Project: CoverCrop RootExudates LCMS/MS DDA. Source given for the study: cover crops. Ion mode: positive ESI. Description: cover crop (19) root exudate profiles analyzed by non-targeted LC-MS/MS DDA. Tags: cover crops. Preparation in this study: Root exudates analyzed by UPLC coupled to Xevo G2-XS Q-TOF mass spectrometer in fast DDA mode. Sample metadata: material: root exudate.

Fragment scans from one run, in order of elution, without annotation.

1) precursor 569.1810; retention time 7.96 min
(101.061 | 36) | (245.133 | 23) | (263.107 | 21) | (265.108 | 99) |
(289.149 | 25) | (398.952 | 21) | (429.250 | 33) | (443.105 | 21) |
(451.235 | 22) | (505.117 | 28) | (511.174 | 100) | (525.270 | 85) |
(532.843 | 25) | (552.334 | 31)

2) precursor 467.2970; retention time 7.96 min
(101.060 | 100) | (101.072 | 22) | (153.132 | 20) | (195.120 | 33) |
(196.893 | 26) | (203.108 | 60) | (274.967 | 23) | (304.822 | 32) |
(407.240 | 22) | (411.108 | 25) | (426.190 | 46) | (426.230 | 24) |
(450.251 | 28) | (467.298 | 84)

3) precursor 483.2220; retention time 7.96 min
(101.059 | 73) | (101.065 | 100) | (209.074 | 50) | (265.114 | 56) |
(271.170 | 41) | (311.101 | 47) | (330.121 | 43) | (356.172 | 53) |
(416.254 | 37) | (425.199 | 61) | (426.175 | 40) | (432.204 | 36) |
(438.253 | 60) | (439.185 | 36)

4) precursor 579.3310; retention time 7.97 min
(149.026 | 72) | (149.042 | 14) | (207.066 | 100) | (248.111 | 13) |
(281.084 | 8) | (355.094 | 14) | (392.186 | 9) | (413.113 | 18) |
(413.127 | 23) | (464.080 | 8) | (464.242 | 26) | (514.619 | 9) |
(545.291 | 11) | (579.326 | 46)

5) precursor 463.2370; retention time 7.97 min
(127.039 | 67) | (159.012 | 46) | (186.086 | 68) | (214.131 | 48) |
(245.125 | 45) | (276.197 | 42) | (339.107 | 42) | (353.211 | 43) |
(378.202 | 66) | (378.220 | 100) | (383.227 | 49) | (422.182 | 49) |
(427.254 | 51) | (428.276 | 43)

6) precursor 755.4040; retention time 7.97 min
(227.088 | 7) | (295.169 | 5) | (418.952 | 5) | (479.281 | 8) |
(607.339 | 5) | (631.384 | 6) | (631.973 | 6) | (652.211 | 5) |
(664.281 | 6) | (714.014 | 5) | (716.767 | 6) | (738.934 | 5) |
(739.417 | 9) | (755.412 | 100)

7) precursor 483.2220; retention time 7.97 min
(101.058 | 100) | (209.081 | 80) | (296.115 | 37) | (329.122 | 33) |
(340.680 | 33) | (355.079 | 40) | (357.072 | 37) | (415.379 | 37) |
(424.215 | 31) | (425.707 | 56) | (440.243 | 37) | (442.778 | 36) |
(455.209 | 30) | (455.228 | 37)

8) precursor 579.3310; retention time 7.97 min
(149.026 | 64) | (150.025 | 7) | (150.042 | 15) | (172.053 | 10) |
(207.066 | 100) | (208.069 | 15) | (262.874 | 8) | (355.083 | 22) |
(355.097 | 6) | (413.124 | 12) | (414.115 | 7) | (507.256 | 6) |
(561.149 | 6) | (579.339 | 38)

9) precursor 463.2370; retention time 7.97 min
(127.044 | 50) | (159.019 | 50) | (215.065 | 50) | (215.086 | 45) |
(241.102 | 58) | (256.239 | 72) | (320.226 | 48) | (334.324 | 72) |
(350.160 | 100) | (359.184 | 88) | (382.111 | 47) | (415.425 | 75) |
(422.207 | 67) | (422.230 | 57)

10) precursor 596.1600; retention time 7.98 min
(149.015 | 7) | (149.023 | 12) | (149.029 | 5) | (207.066 | 100) |
(208.069 | 6) | (355.073 | 3) | (413.124 | 26) | (413.147 | 4) |
(437.320 | 6) | (458.975 | 4) | (463.230 | 5) | (561.133 | 11) |
(562.154 | 4) | (580.436 | 3)

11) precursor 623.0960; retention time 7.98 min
(149.023 | 26) | (207.064 | 100) | (229.044 | 39) | (266.977 | 17) |
(291.196 | 17) | (323.188 | 22) | (367.255 | 34) | (477.325 | 32) |
(486.555 | 55) | (497.764 | 62) | (535.832 | 17) | (563.372 | 17) |
(602.310 | 18) | (606.401 | 18)

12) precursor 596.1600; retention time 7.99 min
(149.024 | 37) | (207.065 | 100) | (207.081 | 23) | (208.062 | 6) |
(208.070 | 11) | (247.104 | 5) | (297.059 | 5) | (355.082 | 5) |
(413.114 | 20) | (413.138 | 10) | (414.125 | 11) | (422.704 | 5) |
(561.140 | 12) | (562.149 | 6)

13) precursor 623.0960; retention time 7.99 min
(149.023 | 21) | (191.096 | 25) | (207.069 | 100) | (229.045 | 24) |
(367.131 | 18) | (376.800 | 21) | (394.188 | 21) | (505.304 | 21) |
(523.851 | 20) | (571.349 | 26) | (583.009 | 20) | (586.148 | 18) |
(596.825 | 25) | (607.351 | 22)

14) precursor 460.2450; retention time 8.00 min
(57.038 | 3) | (119.085 | 100) | (120.084 | 7) | (120.092 | 11) |
(129.054 | 5) | (133.073 | 3) | (135.077 | 17) | (135.085 | 12) |
(135.091 | 9) | (136.086 | 9) | (168.015 | 3) | (262.031 | 3) |
(363.274 | 3) | (421.220 | 5)

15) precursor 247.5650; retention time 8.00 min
(80.057 | 9) | (104.968 | 11) | (107.066 | 14) | (107.086 | 16) |
(111.051 | 13) | (119.084 | 12) | (121.103 | 9) | (124.091 | 100) |
(165.031 | 9) | (165.071 | 14) | (176.153 | 9) | (211.134 | 24) |
(219.116 | 12) | (219.199 | 11)

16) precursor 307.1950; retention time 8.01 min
(97.070 | 9) | (127.118 | 9) | (133.095 | 7) | (154.101 | 8) |
(159.125 | 15) | (173.099 | 11) | (179.129 | 9) | (225.141 | 8) |
(243.081 | 9) | (246.030 | 9) | (249.179 | 100) | (265.067 | 10) |
(278.114 | 7) | (279.209 | 7)

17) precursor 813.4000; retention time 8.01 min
(399.199 | 37) | (400.209 | 3) | (437.193 | 100) | (438.193 | 19) |
(439.203 | 2)

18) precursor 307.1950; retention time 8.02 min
(131.983 | 7) | (152.083 | 7) | (161.123 | 6) | (180.075 | 10) |
(181.056 | 7) | (187.145 | 8) | (206.106 | 7) | (221.252 | 9) |
(236.138 | 11) | (248.106 | 6) | (249.183 | 100) | (265.186 | 6) |
(267.174 | 14) | (290.240 | 8)

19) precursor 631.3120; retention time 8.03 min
(87.047 | 65) | (217.178 | 52) | (254.128 | 45) | (288.146 | 34) |
(302.177 | 45) | (315.204 | 100) | (397.214 | 40) | (457.227 | 55) |
(519.865 | 32) | (530.999 | 66) | (569.300 | 32) | (587.217 | 34) |
(606.281 | 37) | (623.345 | 34)

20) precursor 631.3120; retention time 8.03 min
(199.144 | 70) | (270.158 | 37) | (278.135 | 38) | (343.073 | 39) |
(378.016 | 32) | (411.203 | 38) | (416.255 | 43) | (435.088 | 47) |
(484.583 | 100) | (508.263 | 47) | (549.005 | 41) | (587.360 | 81) |
(590.308 | 32) | (609.326 | 35)

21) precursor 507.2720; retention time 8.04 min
(83.991 | 50) | (118.083 | 59) | (225.918 | 48) | (237.156 | 48) |
(267.177 | 46) | (364.203 | 61) | (375.246 | 46) | (376.961 | 50) |
(403.335 | 45) | (411.049 | 71) | (422.239 | 45) | (461.201 | 100) |
(478.795 | 55) | (479.239 | 45)

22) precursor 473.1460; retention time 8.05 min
(84.044 | 50) | (159.116 | 65) | (180.148 | 77) | (254.108 | 63) |
(279.168 | 96) | (290.823 | 75) | (321.129 | 69) | (346.111 | 50) |
(347.251 | 87) | (385.137 | 100) | (394.288 | 73) | (432.209 | 50) |
(437.222 | 58) | (455.307 | 88)

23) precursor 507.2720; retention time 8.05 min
(223.095 | 30) | (228.979 | 27) | (239.100 | 25) | (281.078 | 31) |
(373.852 | 100) | (377.033 | 36) | (395.179 | 46) | (407.145 | 26) |
(408.303 | 27) | (422.229 | 56) | (422.896 | 28) | (464.282 | 25) |
(467.120 | 36) | (467.755 | 43)

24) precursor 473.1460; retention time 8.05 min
(112.113 | 53) | (119.090 | 51) | (227.108 | 79) | (228.064 | 46) |
(241.084 | 47) | (268.262 | 100) | (271.084 | 56) | (276.044 | 49) |
(327.161 | 51) | (343.087 | 75) | (345.192 | 53) | (373.064 | 49) |
(414.151 | 56) | (455.307 | 56)

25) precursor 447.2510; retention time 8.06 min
(133.061 | 22) | (136.062 | 24) | (139.075 | 22) | (140.068 | 24) |
(231.944 | 27) | (275.130 | 29) | (312.136 | 25) | (387.190 | 28) |
(402.229 | 58) | (407.228 | 24) | (412.142 | 34) | (413.301 | 28) |
(432.996 | 38) | (447.249 | 100)

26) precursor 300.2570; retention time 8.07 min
(94.066 | 4) | (100.076 | 100) | (101.080 | 6) | (104.067 | 4) |
(172.070 | 4) | (201.001 | 5) | (215.063 | 4) | (238.257 | 5) |
(258.183 | 6) | (258.199 | 4) | (259.079 | 4) | (270.238 | 5) |
(282.277 | 23) | (283.287 | 6)

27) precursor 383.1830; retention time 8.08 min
(103.052 | 5) | (239.093 | 5) | (251.124 | 4) | (259.245 | 6) |
(268.122 | 3) | (285.092 | 6) | (286.101 | 10) | (301.161 | 7) |
(341.158 | 11) | (342.162 | 100) | (342.216 | 4) | (343.152 | 4) |
(343.173 | 16) | (343.187 | 4)

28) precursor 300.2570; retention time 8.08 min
(86.062 | 9) | (93.072 | 10) | (100.077 | 100) | (105.079 | 16) |
(133.079 | 10) | (147.115 | 9) | (149.130 | 14) | (172.121 | 35) |
(179.045 | 14) | (229.180 | 16) | (257.224 | 14) | (259.099 | 12) |
(265.018 | 10) | (294.233 | 12)

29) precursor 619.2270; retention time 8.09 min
(301.079 | 6) | (333.061 | 9) | (333.210 | 5) | (341.157 | 100) |
(342.167 | 18) | (349.079 | 6) | (395.944 | 11) | (502.922 | 7) |
(505.285 | 10) | (524.491 | 6) | (535.325 | 6) | (561.313 | 6) |
(579.007 | 16) | (596.624 | 6)

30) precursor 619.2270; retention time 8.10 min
(225.084 | 7) | (282.135 | 9) | (341.154 | 100) | (341.174 | 16) |
(342.156 | 22) | (417.303 | 6) | (433.237 | 6) | (438.688 | 10) |
(448.224 | 6) | (577.884 | 12) | (594.846 | 7) | (602.334 | 7) |
(603.646 | 9) | (608.312 | 7)
